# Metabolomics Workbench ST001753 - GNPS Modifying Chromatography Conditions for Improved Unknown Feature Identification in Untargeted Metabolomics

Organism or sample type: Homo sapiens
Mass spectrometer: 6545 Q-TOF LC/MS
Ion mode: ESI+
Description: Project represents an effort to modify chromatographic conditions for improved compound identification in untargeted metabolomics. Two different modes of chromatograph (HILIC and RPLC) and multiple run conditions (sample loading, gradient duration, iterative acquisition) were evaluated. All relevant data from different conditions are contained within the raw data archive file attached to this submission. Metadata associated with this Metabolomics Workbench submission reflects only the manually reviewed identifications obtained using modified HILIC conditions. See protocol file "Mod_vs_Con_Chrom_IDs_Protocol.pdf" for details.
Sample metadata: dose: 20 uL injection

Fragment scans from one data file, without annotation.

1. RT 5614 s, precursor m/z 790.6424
<peaks>
184.0732 100,
185.0766 8,
186.0781 9,
605.5477 14,
790.6329 46
</peaks>

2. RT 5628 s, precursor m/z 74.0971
<peaks>
44.0504 56,
45.0582 24,
46.0653 100,
74.0964 27
</peaks>

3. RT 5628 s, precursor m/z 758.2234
<peaks>
86.0956 8,
184.0731 100,
221.0842 19,
265.0255 4,
281.0523 13,
355.0723 12,
369.1209 5,
415.0349 5,
429.0852 11,
503.1068 10,
504.1041 5,
758.2241 16
</peaks>

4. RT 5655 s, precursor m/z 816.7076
<peaks>
184.0730 100,
185.0766 15,
816.7009 44
</peaks>

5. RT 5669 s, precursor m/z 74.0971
<peaks>
44.0502 31,
45.0579 8,
46.0654 100,
74.0963 17
</peaks>

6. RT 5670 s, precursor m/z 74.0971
<peaks>
44.0496 27,
45.0576 7,
46.0657 100,
74.0963 27
</peaks>

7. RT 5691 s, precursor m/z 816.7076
<peaks>
184.0732 100,
185.0764 13,
816.7017 35
</peaks>

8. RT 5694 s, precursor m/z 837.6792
<peaks>
44.0506 1,
86.0960 4,
146.9802 1,
184.0749 2,
199.1122 1,
654.6176 4,
655.6104 1,
778.6061 16,
779.6077 4,
805.3873 1,
837.6755 100
</peaks>

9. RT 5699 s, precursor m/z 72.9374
<peaks>
42.0351 4,
43.0172 5,
43.0544 4,
44.0486 4,
45.0151 3,
45.0335 18,
55.9344 51,
72.9371 100
</peaks>

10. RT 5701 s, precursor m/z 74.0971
<peaks>
44.0502 44,
45.0580 6,
46.0656 100,
74.0966 18
</peaks>

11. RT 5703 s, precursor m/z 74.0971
<peaks>
44.0499 34,
45.0580 6,
46.0654 100,
74.0970 30
</peaks>

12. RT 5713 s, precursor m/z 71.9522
<peaks>
40.0021 1,
40.3699 6,
42.0342 30,
44.0500 13,
54.9368 2,
55.9349 23,
55.9561 2,
56.0494 31,
56.2044 3,
71.9520 100
</peaks>

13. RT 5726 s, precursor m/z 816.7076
<peaks>
184.0730 100,
185.0766 15,
816.7006 36
</peaks>

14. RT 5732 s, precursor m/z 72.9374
<peaks>
41.0383 12,
44.0501 8,
44.9966 5,
45.0335 12,
55.9345 100,
72.9370 83
</peaks>

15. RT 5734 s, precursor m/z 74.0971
<peaks>
44.0501 32,
45.0574 7,
46.0655 100,
74.0962 24
</peaks>

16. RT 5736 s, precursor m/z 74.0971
<peaks>
44.0499 38,
45.0574 7,
46.0655 100,
74.0965 19
</peaks>

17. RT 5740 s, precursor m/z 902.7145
<peaks>
46.0652 6,
184.0727 100,
491.3714 7,
505.3892 5,
531.3982 4,
573.4864 13,
587.4650 7,
611.4667 6,
613.4781 7,
867.7037 9
</peaks>

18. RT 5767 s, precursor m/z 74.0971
<peaks>
44.0500 18,
46.0654 100,
74.0965 16
</peaks>

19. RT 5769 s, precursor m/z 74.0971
<peaks>
44.0501 33,
45.0578 7,
46.0656 100,
74.0968 19
</peaks>

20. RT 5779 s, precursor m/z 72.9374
<peaks>
44.9979 6,
45.0334 18,
55.9346 97,
72.9367 100
</peaks>

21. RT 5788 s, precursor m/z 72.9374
<peaks>
41.0390 5,
42.0344 5,
44.0135 14,
45.0346 14,
45.0497 7,
55.9348 100,
72.9374 97
</peaks>

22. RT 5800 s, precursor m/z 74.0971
<peaks>
44.0501 38,
45.0582 7,
46.0657 100,
74.0962 22
</peaks>

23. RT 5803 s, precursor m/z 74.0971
<peaks>
44.0501 36,
45.0578 6,
46.0655 100,
74.0965 28
</peaks>

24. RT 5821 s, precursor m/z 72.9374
<peaks>
41.0390 4,
43.0175 3,
45.0343 21,
55.9347 64,
72.9368 100
</peaks>

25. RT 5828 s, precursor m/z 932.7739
<peaks>
46.0653 100,
47.0684 4,
491.3719 17,
603.5250 4,
615.4974 24,
773.6284 12,
879.7325 5,
897.7446 11,
932.7833 48
</peaks>

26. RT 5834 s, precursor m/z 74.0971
<peaks>
44.0501 40,
46.0656 100,
74.0969 22
</peaks>

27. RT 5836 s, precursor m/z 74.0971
<peaks>
44.0500 27,
46.0654 100,
74.0965 20
</peaks>

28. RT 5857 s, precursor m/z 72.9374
<peaks>
41.0387 9,
43.0177 5,
44.0504 6,
45.0342 19,
55.9344 77,
72.9370 100
</peaks>

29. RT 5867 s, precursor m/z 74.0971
<peaks>
44.0500 38,
45.0574 6,
46.0655 100,
74.0961 27
</peaks>

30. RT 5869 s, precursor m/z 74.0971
<peaks>
44.0500 35,
46.0656 100,
74.0966 25
</peaks>

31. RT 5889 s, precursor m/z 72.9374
<peaks>
44.0129 3,
45.0339 12,
55.9344 66,
57.0325 7,
72.9368 100
</peaks>

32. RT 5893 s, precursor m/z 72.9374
<peaks>
41.0389 11,
43.0008 4,
43.0172 4,
45.0342 23,
55.9347 91,
58.0410 5,
72.9373 100
</peaks>

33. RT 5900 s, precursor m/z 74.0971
<peaks>
44.0502 31,
45.0580 7,
46.0655 100,
74.0965 22
</peaks>

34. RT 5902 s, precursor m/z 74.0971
<peaks>
44.0501 35,
45.0576 7,
46.0654 100,
74.0966 13
</peaks>

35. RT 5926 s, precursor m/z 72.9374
<peaks>
43.0180 18,
45.0337 15,
55.9344 100,
72.9370 94
</peaks>

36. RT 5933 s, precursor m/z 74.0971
<peaks>
44.0500 22,
45.0578 5,
46.0656 100,
74.0968 13
</peaks>

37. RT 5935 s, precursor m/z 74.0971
<peaks>
44.0499 35,
45.0580 4,
46.0656 100,
74.0965 27
</peaks>

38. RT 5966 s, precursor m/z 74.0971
<peaks>
44.0500 44,
45.0580 4,
46.0654 100,
74.0963 20
</peaks>

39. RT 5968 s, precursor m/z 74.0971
<peaks>
44.0501 25,
45.0574 6,
46.0655 100,
74.0969 16
</peaks>

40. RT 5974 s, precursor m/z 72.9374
<peaks>
43.0185 9,
45.0335 22,
55.9346 100,
72.9371 84
</peaks>

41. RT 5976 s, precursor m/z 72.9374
<peaks>
41.0387 4,
44.0136 7,
45.0336 26,
55.0543 8,
55.9347 100,
72.9371 97
</peaks>

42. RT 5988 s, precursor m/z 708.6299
<peaks>
46.0656 100,
369.3514 12
</peaks>

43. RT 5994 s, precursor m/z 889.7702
<peaks>
261.2208 12,
262.2245 5,
573.4879 5,
574.4881 8,
575.5026 11,
576.5027 15,
597.4855 8,
598.4908 20,
836.7176 5,
854.7285 100,
855.7311 10
</peaks>

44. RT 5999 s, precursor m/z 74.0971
<peaks>
44.0499 25,
46.0655 100,
74.0964 19
</peaks>

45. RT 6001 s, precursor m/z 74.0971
<peaks>
44.0500 38,
46.0657 100,
74.0966 20
</peaks>

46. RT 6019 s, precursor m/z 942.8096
<peaks>
46.0657 100,
879.7432 11,
942.8064 21
</peaks>

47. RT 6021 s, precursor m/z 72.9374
<peaks>
41.0391 14,
42.0357 7,
43.0178 10,
45.0338 12,
55.9348 89,
56.0474 6,
72.9372 100
</peaks>

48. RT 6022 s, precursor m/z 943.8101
<peaks>
46.0657 100,
880.7429 11,
943.8069 22
</peaks>

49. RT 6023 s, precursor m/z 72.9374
<peaks>
41.0385 9,
44.0128 4,
45.0340 11,
55.9348 78,
58.0662 6,
72.9373 100
</peaks>

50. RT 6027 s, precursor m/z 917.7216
<peaks>
46.0659 8,
47.0685 1,
74.0985 1,
164.1539 1,
261.2190 1,
262.2230 1,
277.2152 1,
339.2828 1,
343.2222 1,
572.4698 1,
597.4767 1,
598.4880 1,
599.4944 1,
600.5023 2,
601.5091 1,
602.5123 2,
603.5240 1,
604.5253 1,
615.5038 1,
624.4824 1,
637.4740 1,
864.7385 1,
881.7359 1,
882.7502 14,
917.7178 100
</peaks>

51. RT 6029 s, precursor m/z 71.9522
<peaks>
40.0193 5,
40.0676 2,
43.0188 12,
44.0500 26,
55.0178 6,
55.9564 5,
55.9806 5,
56.0499 4,
56.2349 2,
57.0588 9,
71.9519 100
</peaks>
